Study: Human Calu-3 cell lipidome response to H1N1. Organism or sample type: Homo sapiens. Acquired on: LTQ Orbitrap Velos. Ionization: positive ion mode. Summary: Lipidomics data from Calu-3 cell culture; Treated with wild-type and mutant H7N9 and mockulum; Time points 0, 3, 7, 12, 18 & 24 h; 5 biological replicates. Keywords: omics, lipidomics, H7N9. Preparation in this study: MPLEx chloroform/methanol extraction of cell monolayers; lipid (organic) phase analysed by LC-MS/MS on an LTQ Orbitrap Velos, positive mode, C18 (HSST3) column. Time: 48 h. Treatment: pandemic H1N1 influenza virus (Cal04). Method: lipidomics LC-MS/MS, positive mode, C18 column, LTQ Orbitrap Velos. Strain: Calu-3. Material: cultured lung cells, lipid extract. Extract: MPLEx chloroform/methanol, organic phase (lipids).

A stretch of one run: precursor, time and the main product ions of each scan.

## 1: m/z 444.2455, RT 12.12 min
mz <- c(307.2580, 325.2697, 343.1258, 399.1872)
intensity <- c(7, 9, 100, 30)

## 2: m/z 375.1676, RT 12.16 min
mz <- c(263.0432, 319.1049, 375.1669)
intensity <- c(47, 100, 56)

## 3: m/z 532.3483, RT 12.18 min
mz <- c(277.2123, 319.1049, 375.1667, 431.2281, 487.2896, 532.3469)
intensity <- c(4, 4, 100, 83, 30, 5)

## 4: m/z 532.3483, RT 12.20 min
mz <- c(431.1830, 487.2495, 515.3462)
intensity <- c(24, 100, 16)

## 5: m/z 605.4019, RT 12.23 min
mz <- c(93.0687, 95.0843, 97.1000, 107.0842, 109.0997, 111.1153, 121.0994, 123.1151, 125.1301, 135.1148, 137.1305, 149.1301, 151.1460, 153.1248, 163.1452, 165.1615, 177.1606, 179.1762, 247.2377, 249.2539, 265.2488, 267.2644)
intensity <- c(8, 100, 58, 11, 77, 36, 42, 39, 8, 51, 20, 22, 15, 13, 8, 10, 5, 6, 25, 4, 84, 33)

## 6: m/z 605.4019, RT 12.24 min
mz <- c(546.3095, 547.3400)
intensity <- c(17, 100)

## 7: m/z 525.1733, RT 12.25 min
mz <- c(141.0678, 147.1147, 159.0782, 163.0131, 227.0431, 239.0431, 337.0186, 413.0489, 469.1105, 525.1736)
intensity <- c(10, 23, 7, 6, 10, 17, 100, 68, 65, 13)

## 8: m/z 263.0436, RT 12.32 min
mz <- c(105.0621, 113.1264, 123.1473, 125.1065, 151.1034, 203.1943, 207.2305, 217.2366, 219.1590, 245.2028)
intensity <- c(16, 5, 9, 5, 4, 15, 6, 5, 6, 100)

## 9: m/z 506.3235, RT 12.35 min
mz <- c(99.8768, 108.0431, 109.0467, 147.8476, 165.1925, 197.9814, 282.2655, 375.1563, 376.1696, 377.1730, 388.1521, 432.2360, 433.2339, 438.3778, 489.2964)
intensity <- c(7, 12, 10, 7, 8, 7, 7, 9, 43, 79, 5, 19, 100, 6, 51)

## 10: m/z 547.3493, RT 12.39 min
mz <- c(371.1678, 487.2531, 488.1942, 491.1441, 502.7470, 503.4366, 515.1666, 528.7072, 529.3594, 530.5359, 537.5879)
intensity <- c(8, 100, 7, 9, 4, 5, 17, 6, 22, 17, 5)

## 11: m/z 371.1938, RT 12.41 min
mz <- c(111.0426, 175.0129, 195.0333, 231.0747, 259.0695, 268.2599, 315.1314, 371.1901)
intensity <- c(4, 5, 24, 6, 5, 5, 100, 24)

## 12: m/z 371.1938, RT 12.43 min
mz <- c(129.0143, 146.9807, 241.1171, 259.1603, 268.3239, 315.1265, 329.0734, 354.9472)
intensity <- c(6, 5, 7, 22, 5, 100, 6, 11)

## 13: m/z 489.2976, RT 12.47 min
mz <- c(319.1058, 320.1088, 321.1110, 375.1679, 376.1706, 377.1730, 433.2343)
intensity <- c(7, 17, 21, 9, 56, 100, 10)

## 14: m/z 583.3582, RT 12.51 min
mz <- c(367.3201, 464.8181, 473.2670, 481.1462, 482.2168, 483.3206, 501.1370, 520.1580, 523.2007, 525.2637, 526.0571, 539.4926, 541.3046, 543.3882, 547.9392, 565.2877, 566.2424, 571.8287, 575.4096)
intensity <- c(4, 4, 7, 9, 7, 6, 5, 5, 7, 100, 6, 11, 8, 8, 7, 20, 8, 20, 10)

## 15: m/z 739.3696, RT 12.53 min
mz <- c(253.0520, 531.4565, 545.3791, 679.5485, 681.2156, 721.3077, 722.5748)
intensity <- c(16, 4, 100, 5, 10, 9, 5)

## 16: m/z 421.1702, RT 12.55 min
mz <- c(119.0830, 121.8820, 133.0843, 137.1302, 146.9794, 155.0080, 203.0412, 221.0519, 228.9158, 314.3081, 321.1388, 377.3618, 421.1690)
intensity <- c(1, 1, 1, 1, 5, 4, 1, 2, 1, 1, 11, 1, 100)

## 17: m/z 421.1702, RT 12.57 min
mz <- c(97.1062, 154.9684, 172.1170, 207.1235, 211.2510, 234.1168, 243.1945, 260.1010, 267.2254, 271.2187, 321.1450, 325.2297, 327.2249, 340.9520, 345.2196, 349.2719, 361.3029, 361.9857, 365.3428, 373.1286, 377.9453, 379.1475, 380.0212, 385.1219, 386.7542, 403.4207, 404.2503, 413.2827)
intensity <- c(5, 31, 6, 9, 6, 4, 6, 5, 15, 16, 27, 5, 5, 20, 6, 14, 10, 9, 18, 6, 6, 8, 10, 15, 5, 100, 44, 13)

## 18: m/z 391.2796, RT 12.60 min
mz <- c(97.0930, 113.1401, 149.0554, 167.0659, 205.1754, 221.1877, 250.0243, 261.1056, 278.2008, 279.2046, 305.0892, 311.2120, 318.1070, 319.2647, 327.2984, 333.2662, 335.1763, 345.2804, 347.8213, 350.7871, 373.1708)
intensity <- c(5, 13, 100, 17, 8, 5, 6, 28, 17, 78, 5, 9, 6, 11, 11, 17, 11, 11, 4, 4, 49)

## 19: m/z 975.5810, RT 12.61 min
mz <- c(319.1042, 320.1093, 321.1137, 375.1662, 376.1701, 377.1730, 431.2288, 432.2312, 433.2347, 488.2946, 489.2921, 531.2540)
intensity <- c(13, 9, 4, 83, 100, 33, 25, 39, 17, 5, 4, 5)

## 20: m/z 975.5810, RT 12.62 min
mz <- c(263.0008, 319.1638, 320.1915, 375.1831, 376.1830, 377.1886, 431.3094, 432.2427, 433.2076, 487.3155, 488.3307, 489.3812)
intensity <- c(7, 10, 8, 50, 41, 15, 35, 54, 15, 50, 100, 42)

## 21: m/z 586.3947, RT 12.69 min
mz <- c(182.1098, 184.0733, 327.2864, 341.1184, 431.1777, 432.1016, 487.2901, 488.2511, 489.1952, 503.0863, 512.2519, 525.3398, 526.2551, 527.2112, 528.2469, 529.3842, 530.5593, 543.0242, 544.2414, 545.2120, 547.0039, 547.7987, 550.4625, 551.3790, 563.2225, 568.3362, 569.2694)
intensity <- c(5, 5, 4, 5, 4, 6, 81, 13, 5, 5, 6, 26, 100, 22, 10, 10, 6, 10, 9, 49, 21, 6, 9, 7, 9, 29, 66)

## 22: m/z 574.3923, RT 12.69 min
mz <- c(101.0582, 115.0739, 229.1400, 375.1661, 431.2270, 487.2894, 517.2007)
intensity <- c(4, 100, 15, 49, 36, 10, 5)

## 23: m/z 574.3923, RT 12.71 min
mz <- c(343.1946, 375.1627, 431.2294, 457.2622, 469.8820, 487.3419, 516.2303, 518.2396, 538.3857, 539.1975, 547.1330, 556.6476, 557.3587, 558.3422)
intensity <- c(10, 4, 8, 22, 7, 64, 5, 11, 5, 4, 8, 37, 100, 6)

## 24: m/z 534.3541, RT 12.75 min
mz <- c(432.2112, 433.1922, 488.3358, 489.3064)
intensity <- c(8, 16, 17, 100)

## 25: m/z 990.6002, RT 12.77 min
mz <- c(414.1589, 487.3267, 531.2708, 533.3491, 620.1720, 664.0919, 690.5275, 705.1429, 787.6213, 803.2893, 823.6176, 855.4855, 859.3650, 869.5895, 889.3688, 898.6091, 905.7811, 914.6719, 915.3873, 918.7122, 930.4009, 946.2266, 949.2142, 963.4861, 972.0839, 973.3043, 974.1317, 977.7064)
intensity <- c(11, 15, 54, 13, 17, 24, 13, 18, 18, 12, 24, 16, 22, 14, 25, 20, 27, 17, 11, 14, 47, 38, 18, 20, 100, 42, 13, 13)

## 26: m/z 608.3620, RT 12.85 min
mz <- c(250.2637, 338.2572, 421.3484, 450.3390, 458.1494, 471.3480, 478.5224, 511.9592, 528.0923, 530.5250, 535.5417, 546.3887, 549.2513, 550.0492, 551.9691, 563.2419, 564.5016, 565.3783, 566.3522, 572.1282, 590.3222, 591.3813)
intensity <- c(5, 11, 9, 7, 7, 11, 7, 26, 6, 7, 7, 5, 42, 15, 11, 12, 8, 5, 15, 11, 23, 100)

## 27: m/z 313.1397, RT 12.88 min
mz <- c(91.0532, 95.0843, 101.0584, 105.0322, 109.0998, 111.0427, 129.0531, 149.0213, 183.0991, 193.0986, 201.0433, 209.0932, 217.0961, 267.0792, 271.1656, 283.0264)
intensity <- c(100, 6, 9, 19, 7, 23, 19, 63, 19, 17, 7, 5, 5, 8, 7, 6)

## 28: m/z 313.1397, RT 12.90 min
mz <- c(97.0740, 109.0884, 110.9300, 129.0300, 146.9833, 148.9398, 183.0804, 191.1072, 195.1411, 201.0389, 205.0254, 207.1588, 227.0933, 235.1918, 239.2889, 241.1048, 253.0256, 254.1719, 281.3112, 295.0739)
intensity <- c(21, 7, 10, 10, 20, 15, 42, 24, 5, 29, 100, 7, 14, 53, 15, 10, 16, 20, 10, 25)

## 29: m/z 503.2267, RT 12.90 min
mz <- c(217.0956, 297.1206, 353.1826, 371.1924, 447.1628, 503.2243)
intensity <- c(22, 1, 8, 2, 28, 100)

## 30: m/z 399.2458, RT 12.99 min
mz <- c(98.9829, 101.0948, 111.0427, 124.9981, 143.0084, 199.0700, 299.1575, 343.1261)
intensity <- c(15, 19, 5, 8, 27, 100, 18, 5)

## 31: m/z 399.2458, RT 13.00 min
mz <- c(199.0523, 255.2299, 273.1479, 299.1066, 300.1628, 343.0892)
intensity <- c(14, 10, 5, 100, 7, 19)

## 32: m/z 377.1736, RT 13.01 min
mz <- c(263.0432, 264.0467, 265.0488, 320.1086, 321.1111, 377.1732)
intensity <- c(7, 22, 32, 34, 100, 72)

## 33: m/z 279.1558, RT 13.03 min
mz <- c(93.0692, 95.0844, 105.0321, 107.0837, 109.0998, 113.0952, 115.0122, 119.0839, 121.0996, 123.0792, 123.1153, 133.0989, 135.1149, 137.0938, 137.1307, 147.1153, 149.0211, 149.0939, 149.1306, 161.1307, 163.1458, 177.1256, 197.0880, 201.0435, 209.1510, 219.0540, 243.2062, 261.2169)
intensity <- c(7, 38, 12, 14, 28, 5, 12, 9, 14, 5, 19, 5, 13, 7, 9, 9, 100, 6, 11, 4, 5, 4, 8, 21, 8, 14, 7, 15)

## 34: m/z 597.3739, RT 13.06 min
mz <- c(233.0844, 281.1373, 323.2561, 337.2726, 349.0284, 368.3659, 387.1937, 389.2071, 403.1927, 427.1597, 433.9808, 454.3289, 465.3702, 476.3543, 478.5144, 479.4184, 503.1905, 505.3724, 517.2951, 540.5137, 543.5543, 561.6178, 565.7019, 566.9479, 570.1814, 579.3818, 580.5474, 586.3422)
intensity <- c(16, 12, 17, 11, 38, 12, 28, 9, 12, 18, 17, 12, 11, 10, 24, 9, 22, 18, 12, 29, 12, 13, 19, 14, 19, 100, 37, 19)

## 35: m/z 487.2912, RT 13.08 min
mz <- c(319.1047, 375.1666, 431.2279)
intensity <- c(20, 100, 15)

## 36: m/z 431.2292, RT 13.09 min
mz <- c(98.9829, 208.9497, 263.0434, 319.1047, 375.1667)
intensity <- c(22, 5, 9, 59, 100)

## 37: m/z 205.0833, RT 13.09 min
mz <- c(95.0846, 107.0838, 121.0996, 124.0361, 131.0821, 135.1146, 138.9903, 142.1344, 148.1102, 149.1303, 161.0557, 162.1255, 162.9270, 163.1087, 163.1459, 164.9875, 187.0712, 187.1096, 187.1451, 187.9216, 190.0750, 192.9362, 202.0739, 203.0831)
intensity <- c(27, 44, 94, 22, 34, 100, 54, 22, 35, 74, 25, 29, 53, 34, 29, 28, 30, 62, 33, 36, 37, 22, 36, 61)

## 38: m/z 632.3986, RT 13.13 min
mz <- c(128.0693, 146.1533, 342.3156, 447.3841, 487.3549, 543.5511, 545.4539, 547.3164, 560.4503, 569.3604, 572.1356, 574.3838, 576.1768, 587.4852, 588.4177, 589.3773, 596.4296, 614.3568, 615.3820, 622.9122)
intensity <- c(4, 38, 7, 5, 6, 7, 8, 48, 8, 5, 9, 22, 5, 7, 5, 8, 4, 100, 13, 8)

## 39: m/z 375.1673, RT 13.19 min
mz <- c(263.0433, 319.1049, 375.1670)
intensity <- c(47, 100, 56)

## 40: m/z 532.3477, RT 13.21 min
mz <- c(375.1664, 376.1702, 431.2272, 432.2312, 488.2934)
intensity <- c(50, 100, 24, 99, 37)

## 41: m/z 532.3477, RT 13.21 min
mz <- c(431.2483, 432.2350, 487.3649, 488.2940)
intensity <- c(7, 19, 19, 100)

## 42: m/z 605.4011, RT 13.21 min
mz <- c(95.0844, 97.1000, 107.0836, 109.0998, 111.1154, 118.0848, 121.0997, 123.1152, 135.1151, 137.1308, 142.0918, 149.1305, 151.1467, 163.1461, 165.1620, 175.9713, 247.2395, 265.2485, 267.2642, 290.0405, 315.7869, 375.1489, 431.2227, 442.9185, 446.2204, 549.1653, 562.2357, 563.2181)
intensity <- c(100, 53, 7, 74, 29, 7, 38, 36, 36, 17, 6, 20, 8, 8, 8, 6, 16, 61, 32, 5, 5, 16, 6, 6, 6, 15, 15, 28)

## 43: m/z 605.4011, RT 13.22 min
mz <- c(509.3202, 546.3776, 547.3260, 562.2983)
intensity <- c(4, 18, 100, 4)

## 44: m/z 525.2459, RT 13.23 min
mz <- c(96.0527, 108.0432, 139.9774, 145.1769, 179.9646, 184.0707, 201.2463, 239.0431, 313.9139, 319.0949, 331.9247, 337.0187, 355.9247, 375.1496, 393.1748, 413.0506, 446.5159, 449.1405, 469.1128, 496.8010, 525.2462)
intensity <- c(2, 3, 2, 2, 2, 9, 2, 4, 4, 3, 3, 8, 5, 5, 14, 4, 2, 3, 9, 2, 100)

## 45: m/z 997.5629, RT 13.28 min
mz <- c(375.1501, 429.2035, 430.2108, 431.2200, 509.2709, 510.2739, 511.2794, 531.2534, 534.1015, 599.2878, 753.5246)
intensity <- c(11, 5, 6, 6, 63, 100, 53, 16, 4, 4, 4)

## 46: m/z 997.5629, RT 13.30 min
mz <- c(509.2939, 510.3158, 511.3300)
intensity <- c(44, 100, 49)

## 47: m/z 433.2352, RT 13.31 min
mz <- c(98.9829, 208.9500, 210.9469, 212.9436, 320.9146, 322.9114)
intensity <- c(100, 27, 35, 5, 7, 5)

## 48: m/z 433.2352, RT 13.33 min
mz <- c(320.8739, 322.8835, 376.2059, 377.1823)
intensity <- c(34, 22, 27, 100)

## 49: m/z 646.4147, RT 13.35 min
mz <- c(142.0765, 160.0570, 312.1564, 433.0824, 449.0993, 524.6664, 528.2510, 533.5405, 548.2905, 550.2498, 557.5161, 567.4697, 585.4446, 586.3203, 587.4426, 610.3290, 611.4021, 628.3667, 629.2233, 637.4224)
intensity <- c(15, 49, 6, 4, 7, 10, 6, 5, 6, 5, 4, 5, 13, 34, 5, 5, 8, 100, 49, 7)

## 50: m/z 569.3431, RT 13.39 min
mz <- c(393.1618, 509.0533, 510.3235, 511.4221, 513.1867, 551.3728, 552.4338, 560.0702)
intensity <- c(6, 6, 20, 100, 15, 12, 7, 11)

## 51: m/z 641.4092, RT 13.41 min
mz <- c(155.1594, 219.1209, 268.2064, 325.2950, 370.8010, 384.0982, 397.3980, 431.4344, 441.3339, 498.2130, 509.4319, 510.3308, 525.4512, 531.4810, 543.2590, 544.7176, 545.4625, 550.5120, 555.3888, 561.1895, 567.3090, 581.2489, 583.3452, 585.2460, 606.4486, 623.3497, 624.3696, 633.3541)
intensity <- c(30, 31, 17, 18, 35, 15, 15, 19, 23, 15, 25, 15, 22, 28, 100, 22, 20, 40, 24, 22, 52, 63, 21, 26, 18, 82, 33, 45)
